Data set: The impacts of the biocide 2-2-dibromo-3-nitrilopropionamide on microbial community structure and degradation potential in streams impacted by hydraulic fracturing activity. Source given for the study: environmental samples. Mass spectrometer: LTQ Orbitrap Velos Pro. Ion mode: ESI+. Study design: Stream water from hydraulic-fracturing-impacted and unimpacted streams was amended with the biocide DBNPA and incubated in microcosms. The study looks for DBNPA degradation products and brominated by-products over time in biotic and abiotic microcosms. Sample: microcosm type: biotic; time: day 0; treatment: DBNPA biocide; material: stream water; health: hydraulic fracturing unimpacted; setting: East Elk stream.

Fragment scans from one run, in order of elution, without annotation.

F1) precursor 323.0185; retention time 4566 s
peak | mass | Rel. Int.
1 | 251.034 | 15
2 | 295.024 | 20
3 | 304.024 | 100
4 | 305.027 | 28
5 | 323.019 | 18

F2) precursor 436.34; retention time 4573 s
peak | mass | Rel. Int.
1 | 166.159 | 3
2 | 182.154 | 3
3 | 209.165 | 27
4 | 210.149 | 17
5 | 210.168 | 8
6 | 211.152 | 6
7 | 226.191 | 51
8 | 227.195 | 17
9 | 228.159 | 4
10 | 309.253 | 3
11 | 325.296 | 3
12 | 326.280 | 5
13 | 335.245 | 5
14 | 336.228 | 100
15 | 337.232 | 59
16 | 417.322 | 35
17 | 418.326 | 28

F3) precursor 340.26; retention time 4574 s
peak | mass | Rel. Int.
1 | 120.024 | 3
2 | 209.165 | 5
3 | 210.149 | 27
4 | 211.152 | 2
5 | 227.175 | 19
6 | 228.160 | 6
7 | 267.723 | 3
8 | 276.728 | 100
9 | 277.229 | 23
10 | 322.035 | 32
11 | 322.249 | 2
12 | 324.987 | 3
13 | 331.254 | 61
14 | 331.756 | 19

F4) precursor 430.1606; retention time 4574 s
peak | mass | Rel. Int.
1 | 118.918 | 4
2 | 120.024 | 13
3 | 127.899 | 4
4 | 135.043 | 4
5 | 153.145 | 3
6 | 164.951 | 4
7 | 165.167 | 3
8 | 166.090 | 3
9 | 169.896 | 3
10 | 202.225 | 3
11 | 208.953 | 15
12 | 210.950 | 6
13 | 225.121 | 3
14 | 231.967 | 3
15 | 244.998 | 3
16 | 276.730 | 3
17 | 318.922 | 39
18 | 319.278 | 4
19 | 319.926 | 7
20 | 320.919 | 80
21 | 323.219 | 4
22 | 333.051 | 4
23 | 336.382 | 4
24 | 341.019 | 6
25 | 342.018 | 16
26 | 352.981 | 4
27 | 368.077 | 12
28 | 383.952 | 4
29 | 385.103 | 100
30 | 385.243 | 12
31 | 393.005 | 3
32 | 394.651 | 4
33 | 402.062 | 8
34 | 412.045 | 13
35 | 413.077 | 51

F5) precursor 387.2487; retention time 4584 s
peak | mass | Rel. Int.
1 | 227.175 | 2
2 | 337.212 | 21
3 | 355.223 | 29
4 | 369.080 | 8
5 | 369.238 | 100

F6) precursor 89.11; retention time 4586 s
peak | mass | Rel. Int.
1 | 57.003 | 4
2 | 57.064 | 5
3 | 59.082 | 5
4 | 59.890 | 5
5 | 62.945 | 6
6 | 71.069 | 7
7 | 72.081 | 100
8 | 76.079 | 5
9 | 77.998 | 5
10 | 82.996 | 6

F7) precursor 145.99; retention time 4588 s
peak | mass | Rel. Int.
1 | 55.022 | 3
2 | 56.931 | 2
3 | 72.937 | 2
4 | 74.013 | 2
5 | 81.906 | 2
6 | 90.951 | 2
7 | 99.984 | 5
8 | 100.881 | 3
9 | 110.861 | 2
10 | 117.959 | 4
11 | 117.995 | 77
12 | 118.019 | 18
13 | 120.024 | 11
14 | 128.118 | 9
15 | 129.023 | 10
16 | 129.102 | 100
17 | 136.006 | 9

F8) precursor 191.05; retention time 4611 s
peak | mass | Rel. Int.
1 | 98.976 | 3
2 | 116.987 | 13
3 | 119.003 | 5
4 | 120.023 | 5
5 | 129.959 | 29
6 | 136.006 | 3
7 | 144.982 | 29
8 | 145.027 | 2
9 | 145.990 | 100
10 | 146.998 | 5
11 | 162.956 | 2
12 | 162.993 | 4
13 | 163.038 | 2
14 | 164.001 | 5
15 | 175.049 | 15
16 | 175.964 | 4

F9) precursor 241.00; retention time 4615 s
peak | mass | Rel. Int.
1 | 84.918 | 2
2 | 100.056 | 2
3 | 108.991 | 2
4 | 114.091 | 2
5 | 115.857 | 2
6 | 117.057 | 2
7 | 120.024 | 13
8 | 123.965 | 2
9 | 125.978 | 2
10 | 136.005 | 5
11 | 153.027 | 22
12 | 181.034 | 5
13 | 194.964 | 4
14 | 195.972 | 6
15 | 205.836 | 2
16 | 212.217 | 2
17 | 222.959 | 24
18 | 222.993 | 100
19 | 223.144 | 15
20 | 223.181 | 4
21 | 223.977 | 49
22 | 224.128 | 5
23 | 241.004 | 42

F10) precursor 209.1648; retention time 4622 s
peak | mass | Rel. Int.
1 | 82.065 | 4
2 | 83.085 | 5
3 | 84.081 | 4
4 | 96.081 | 6
5 | 98.096 | 2
6 | 100.112 | 100
7 | 110.060 | 10
8 | 120.024 | 3
9 | 122.060 | 3
10 | 127.087 | 61
11 | 139.087 | 99
12 | 192.138 | 7
13 | 209.165 | 4

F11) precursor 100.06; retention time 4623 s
peak | mass | Rel. Int.
1 | 53.929 | 5
2 | 54.683 | 6
3 | 56.608 | 6
4 | 57.384 | 7
5 | 66.148 | 7
6 | 67.023 | 6
7 | 68.487 | 6
8 | 69.860 | 6
9 | 72.068 | 100
10 | 73.840 | 6
11 | 74.347 | 6
12 | 74.617 | 6
13 | 77.404 | 6
14 | 81.530 | 7
15 | 85.700 | 6
16 | 87.733 | 6
17 | 88.497 | 7
18 | 90.590 | 6
19 | 94.377 | 6

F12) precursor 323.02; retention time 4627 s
peak | mass | Rel. Int.
1 | 251.034 | 16
2 | 295.024 | 22
3 | 304.024 | 100
4 | 305.028 | 29
5 | 323.019 | 20

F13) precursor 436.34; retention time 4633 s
peak | mass | Rel. Int.
1 | 166.159 | 2
2 | 182.154 | 2
3 | 209.165 | 26
4 | 210.149 | 17
5 | 210.168 | 9
6 | 211.152 | 6
7 | 226.191 | 55
8 | 227.195 | 16
9 | 228.159 | 5
10 | 309.254 | 3
11 | 325.296 | 2
12 | 326.280 | 4
13 | 335.244 | 5
14 | 336.228 | 100
15 | 337.232 | 61
16 | 417.322 | 34
17 | 418.326 | 28

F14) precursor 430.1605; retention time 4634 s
peak | mass | Rel. Int.
1 | 120.023 | 15
2 | 129.041 | 3
3 | 143.139 | 3
4 | 208.953 | 27
5 | 210.950 | 9
6 | 271.981 | 4
7 | 285.325 | 3
8 | 318.922 | 57
9 | 319.926 | 9
10 | 320.919 | 90
11 | 341.019 | 5
12 | 341.715 | 3
13 | 342.017 | 15
14 | 367.870 | 3
15 | 368.076 | 9
16 | 384.765 | 5
17 | 385.103 | 100
18 | 385.242 | 16
19 | 402.063 | 6
20 | 407.734 | 3
21 | 412.045 | 12
22 | 413.077 | 57
23 | 421.345 | 4

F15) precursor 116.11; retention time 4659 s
peak | mass | Rel. Int.
1 | 58.928 | 6
2 | 77.030 | 5
3 | 78.922 | 6
4 | 86.113 | 6
5 | 88.015 | 5
6 | 94.974 | 6
7 | 97.052 | 5
8 | 98.096 | 100
9 | 109.091 | 5

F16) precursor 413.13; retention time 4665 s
peak | mass | Rel. Int.
1 | 368.077 | 100
2 | 395.066 | 30
3 | 395.124 | 12
4 | 396.070 | 7

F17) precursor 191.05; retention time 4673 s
peak | mass | Rel. Int.
1 | 98.977 | 2
2 | 116.987 | 13
3 | 119.003 | 8
4 | 120.024 | 8
5 | 126.972 | 2
6 | 129.959 | 37
7 | 144.982 | 32
8 | 145.990 | 100
9 | 146.998 | 5
10 | 162.956 | 4
11 | 162.993 | 4
12 | 164.001 | 4
13 | 175.049 | 13
14 | 175.964 | 3

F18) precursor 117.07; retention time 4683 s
peak | mass | Rel. Int.
1 | 51.072 | 4
2 | 54.991 | 5
3 | 61.993 | 5
4 | 66.939 | 6
5 | 88.026 | 5
6 | 88.882 | 4
7 | 99.100 | 7
8 | 100.112 | 100

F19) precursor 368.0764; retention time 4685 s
peak | mass | Rel. Int.
1 | 337.212 | 12
2 | 350.066 | 35
3 | 351.069 | 100

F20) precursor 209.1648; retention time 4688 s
peak | mass | Rel. Int.
1 | 82.065 | 3
2 | 83.086 | 5
3 | 84.081 | 3
4 | 96.081 | 6
5 | 98.096 | 2
6 | 100.112 | 93
7 | 110.060 | 9
8 | 120.024 | 3
9 | 127.087 | 66
10 | 139.087 | 100
11 | 190.933 | 4
12 | 192.138 | 7
13 | 209.165 | 4

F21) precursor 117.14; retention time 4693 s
peak | mass | Rel. Int.
1 | 61.975 | 6
2 | 61.977 | 5
3 | 100.112 | 100
4 | 100.854 | 6

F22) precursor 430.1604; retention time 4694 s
peak | mass | Rel. Int.
1 | 120.024 | 12
2 | 140.916 | 3
3 | 173.208 | 3
4 | 207.973 | 4
5 | 208.953 | 14
6 | 210.950 | 11
7 | 243.024 | 3
8 | 289.138 | 3
9 | 306.930 | 4
10 | 311.111 | 5
11 | 318.922 | 43
12 | 319.925 | 9
13 | 320.919 | 81
14 | 341.018 | 9
15 | 341.124 | 4
16 | 342.018 | 28
17 | 368.076 | 14
18 | 385.017 | 4
19 | 385.103 | 100
20 | 385.243 | 15
21 | 395.065 | 5
22 | 407.298 | 3
23 | 412.047 | 8
24 | 413.077 | 43

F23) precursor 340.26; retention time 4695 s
peak | mass | Rel. Int.
1 | 120.024 | 3
2 | 209.165 | 5
3 | 210.149 | 26
4 | 227.176 | 16
5 | 228.160 | 5
6 | 267.723 | 3
7 | 276.728 | 100
8 | 277.230 | 29
9 | 322.035 | 50
10 | 322.249 | 2
11 | 324.986 | 8
12 | 331.254 | 58
13 | 331.756 | 23

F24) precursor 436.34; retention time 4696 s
peak | mass | Rel. Int.
1 | 182.154 | 2
2 | 209.165 | 28
3 | 210.149 | 19
4 | 210.168 | 9
5 | 211.152 | 7
6 | 226.191 | 54
7 | 227.195 | 20
8 | 228.159 | 4
9 | 309.254 | 3
10 | 325.296 | 2
11 | 326.280 | 4
12 | 335.244 | 5
13 | 336.228 | 100
14 | 337.232 | 62
15 | 417.322 | 32
16 | 418.326 | 30

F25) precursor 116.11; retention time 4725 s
peak | mass | Rel. Int.
1 | 56.959 | 4
2 | 63.974 | 4
3 | 65.088 | 4
4 | 75.070 | 4
5 | 75.981 | 4
6 | 98.096 | 100
7 | 99.056 | 4
8 | 107.906 | 4
9 | 108.030 | 5

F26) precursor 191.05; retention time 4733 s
peak | mass | Rel. Int.
1 | 98.977 | 3
2 | 116.987 | 15
3 | 117.995 | 2
4 | 119.003 | 6
5 | 120.024 | 6
6 | 129.959 | 37
7 | 136.006 | 3
8 | 144.982 | 34
9 | 145.990 | 100
10 | 146.998 | 5
11 | 162.956 | 2
12 | 162.993 | 4
13 | 163.037 | 2
14 | 164.000 | 4
15 | 175.049 | 12
16 | 175.964 | 6

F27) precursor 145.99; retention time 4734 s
peak | mass | Rel. Int.
1 | 50.065 | 3
2 | 86.934 | 3
3 | 87.862 | 4
4 | 99.984 | 9
5 | 101.115 | 4
6 | 107.973 | 4
7 | 111.010 | 4
8 | 114.900 | 4
9 | 117.959 | 10
10 | 117.995 | 100
11 | 118.019 | 13
12 | 120.024 | 15
13 | 128.118 | 11
14 | 129.024 | 6
15 | 129.102 | 91
16 | 136.005 | 8
17 | 140.903 | 4

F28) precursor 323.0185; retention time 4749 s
peak | mass | Rel. Int.
1 | 251.034 | 18
2 | 295.024 | 22
3 | 296.027 | 2
4 | 304.024 | 100
5 | 305.027 | 32
6 | 323.019 | 19

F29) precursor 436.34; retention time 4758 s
peak | mass | Rel. Int.
1 | 166.159 | 3
2 | 182.154 | 2
3 | 209.165 | 25
4 | 210.149 | 18
5 | 210.168 | 11
6 | 211.152 | 7
7 | 226.191 | 56
8 | 227.195 | 21
9 | 228.159 | 5
10 | 309.254 | 3
11 | 326.280 | 4
12 | 335.244 | 6
13 | 336.228 | 100
14 | 337.232 | 75
15 | 417.322 | 32
16 | 418.326 | 35

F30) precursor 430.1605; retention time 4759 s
peak | mass | Rel. Int.
1 | 107.843 | 3
2 | 120.024 | 16
3 | 132.137 | 3
4 | 150.943 | 3
5 | 155.107 | 3
6 | 179.032 | 3
7 | 208.953 | 21
8 | 210.950 | 9
9 | 216.158 | 3
10 | 269.254 | 3
11 | 270.305 | 4
12 | 295.158 | 3
13 | 318.922 | 47
14 | 319.925 | 8
15 | 320.919 | 75
16 | 334.937 | 3
17 | 341.017 | 13
18 | 342.018 | 50
19 | 349.051 | 3
20 | 349.420 | 3
21 | 360.030 | 15
22 | 368.076 | 11
23 | 385.103 | 100
24 | 385.243 | 9
25 | 390.317 | 3
26 | 395.066 | 4
27 | 412.047 | 8
28 | 413.077 | 41

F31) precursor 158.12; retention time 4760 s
peak | mass | Rel. Int.
1 | 53.910 | 2
2 | 54.074 | 2
3 | 57.072 | 2
4 | 96.961 | 20
5 | 106.992 | 24
6 | 113.060 | 11
7 | 114.091 | 40
8 | 114.972 | 7
9 | 116.976 | 22
10 | 117.927 | 2
11 | 120.024 | 10
12 | 123.848 | 2
13 | 128.950 | 6
14 | 136.006 | 4
15 | 140.107 | 100
16 | 140.841 | 2
17 | 155.022 | 2

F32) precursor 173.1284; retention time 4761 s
peak | mass | Rel. Int.
1 | 54.928 | 4
2 | 57.895 | 5
3 | 58.064 | 4
4 | 65.086 | 4
5 | 68.925 | 4
6 | 73.880 | 4
7 | 81.974 | 4
8 | 86.999 | 4
9 | 92.899 | 4
10 | 95.027 | 3
11 | 95.082 | 4
12 | 99.094 | 4
13 | 99.130 | 5
14 | 100.112 | 4
15 | 101.080 | 4
16 | 111.044 | 20
17 | 114.091 | 8
18 | 120.024 | 20
19 | 126.971 | 7
20 | 136.006 | 6
21 | 155.070 | 100
22 | 155.118 | 6
23 | 158.134 | 5
24 | 162.019 | 4

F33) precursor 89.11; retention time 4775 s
peak | mass | Rel. Int.
1 | 70.065 | 7
2 | 71.068 | 7
3 | 72.081 | 100
4 | 73.038 | 6

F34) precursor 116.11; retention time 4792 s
peak | mass | Rel. Int.
1 | 55.998 | 6
2 | 60.962 | 6
3 | 75.108 | 6
4 | 98.096 | 100
5 | 107.948 | 7
6 | 110.877 | 7
7 | 112.850 | 7

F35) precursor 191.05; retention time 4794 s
peak | mass | Rel. Int.
1 | 98.977 | 3
2 | 116.987 | 18
3 | 119.003 | 9
4 | 120.024 | 6
5 | 129.959 | 43
6 | 144.982 | 43
7 | 145.027 | 3
8 | 145.990 | 100
9 | 146.998 | 5
10 | 162.956 | 6
11 | 162.992 | 6
12 | 163.038 | 3
13 | 164.000 | 5
14 | 173.096 | 2
15 | 175.049 | 15
16 | 175.964 | 8

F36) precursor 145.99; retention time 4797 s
peak | mass | Rel. Int.
1 | 53.014 | 4
2 | 65.892 | 4
3 | 75.089 | 3
4 | 96.100 | 3
5 | 98.896 | 4
6 | 99.985 | 8
7 | 101.115 | 5
8 | 104.098 | 4
9 | 104.992 | 4
10 | 105.934 | 4
11 | 117.958 | 5
12 | 117.995 | 82
13 | 118.019 | 15
14 | 120.024 | 6
15 | 128.046 | 7
16 | 128.118 | 8
17 | 129.024 | 6
18 | 129.102 | 100
19 | 129.146 | 4
